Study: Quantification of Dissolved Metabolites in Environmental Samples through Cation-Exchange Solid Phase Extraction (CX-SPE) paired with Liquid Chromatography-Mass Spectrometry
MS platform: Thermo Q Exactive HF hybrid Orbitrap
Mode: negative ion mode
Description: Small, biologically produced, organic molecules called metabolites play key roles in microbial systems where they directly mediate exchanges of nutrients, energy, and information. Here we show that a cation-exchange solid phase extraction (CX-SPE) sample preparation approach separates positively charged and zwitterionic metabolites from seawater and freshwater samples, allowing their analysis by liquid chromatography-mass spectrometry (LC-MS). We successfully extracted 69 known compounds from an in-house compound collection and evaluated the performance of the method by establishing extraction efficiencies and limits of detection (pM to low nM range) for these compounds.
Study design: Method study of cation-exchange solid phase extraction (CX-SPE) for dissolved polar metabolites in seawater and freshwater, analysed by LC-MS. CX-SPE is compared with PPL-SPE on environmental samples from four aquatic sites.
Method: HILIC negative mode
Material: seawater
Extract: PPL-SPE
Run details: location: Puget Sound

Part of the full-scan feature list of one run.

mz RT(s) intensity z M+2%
212.019 1211 4.6e4 - -
170.072 1211 4.1e4 - -
204.078 1211 3.8e4 - -
187.081 1212 5.4e4 - -
259.095 1212 3.6e4 - -
78.958 1213 4.6e4 - -
61.036 1215 6.4e4 - -
114.935 1216 9.0e4 - -
61.027 1216 7.5e4 - -
312.902 1216 6.7e4 - -
125.899 1216 6.2e4 - -
206.163 1216 3.8e4 - -
152.082 1216 3.6e4 - -
222.915 1217 4.7e4 - -
61.004 1218 4.4e4 - -
93.018 1218 3.6e4 - -
123.901 1221 1.3e5 - -
102.019 1221 4.7e4 - -
436.836 1223 3.9e4 - -
69.016 1224 4.7e4 - -
124.059 1224 4.6e4 - -
61.009 1225 3.7e4 - -
416.842 1226 3.9e4 - -
126.066 1226 3.7e4 - -
167.046 1226 3.6e4 - -
330.871 1227 7.8e4 - -
165.066 1228 3.6e4 - -
61.017 1231 1.4e5 - -
215.057 1232 4.7e4 - -
110.071 1234 3.9e4 - -
212.130 1235 4.7e4 - -
227.069 1237 4.1e4 - -
122.043 1237 3.8e4 - -
172.970 1238 7.3e4 - -
61.036 1238 5.6e4 - -
256.085 1238 4.5e4 - -
93.019 1238 4.2e4 - -
61.027 1239 8.3e4 - -
227.452 1239 4.3e4 - -
173.035 1239 3.9e4 - -
240.089 1240 7.8e4 - -
244.906 1240 7.0e4 - -
197.083 1240 5.9e4 - -
212.017 1240 5.6e4 - -
103.029 1240 5.4e4 - -
82.048 1240 4.8e4 - -
187.073 1240 4.6e4 - -
248.079 1240 4.6e4 - -
128.046 1240 4.3e4 - -
144.043 1240 4.3e4 - -
227.094 1240 4.2e4 - -
210.932 1240 3.9e4 - -
234.100 1241 6.0e4 - -
201.089 1243 5.4e4 - -
222.078 1243 5.1e4 - -
187.081 1243 4.7e4 - -
126.066 1243 4.5e4 - -
203.077 1243 4.2e4 - -
170.072 1243 4.2e4 - -
163.026 1243 3.9e4 - -
99.008 1243 3.8e4 - -
186.042 1243 3.8e4 - -
89.013 1244 2.3e5 - -
158.046 1244 1.6e5 - -
119.060 1244 1.5e5 - -
225.089 1244 1.4e5 - -
180.077 1244 1.1e5 - -
237.090 1244 8.6e4 - -
182.047 1244 6.5e4 - -
164.057 1244 6.1e4 - -
223.074 1244 5.7e4 - -
217.084 1244 5.6e4 - -
273.111 1244 4.8e4 - -
199.098 1244 4.7e4 - -
172.051 1245 1.1e5 - -
230.105 1245 1.0e5 - -
144.019 1245 6.4e4 - -
252.101 1245 4.9e4 - -
204.053 1245 4.6e4 - -
270.111 1245 4.5e4 - -
188.046 1245 4.3e4 - -
132.039 1246 6.9e4 - -
133.013 1246 4.4e4 - -
108.056 1247 2.2e5 - -
98.035 1247 2.2e5 - -
110.043 1247 2.1e5 1 -
104.024 1247 1.6e5 - -
204.089 1247 1.5e5 - -
84.027 1247 1.3e5 - -
100.003 1247 1.0e5 - -
141.066 1247 9.5e4 - -
156.041 1247 9.3e4 - -
128.034 1247 9.1e4 - -
115.050 1247 8.2e4 - -
119.035 1247 7.7e4 - -
135.038 1247 6.4e4 - -
151.070 1247 6.2e4 - -
215.057 1247 5.1e4 - -
112.014 1247 4.8e4 - -
242.068 1247 4.4e4 - -
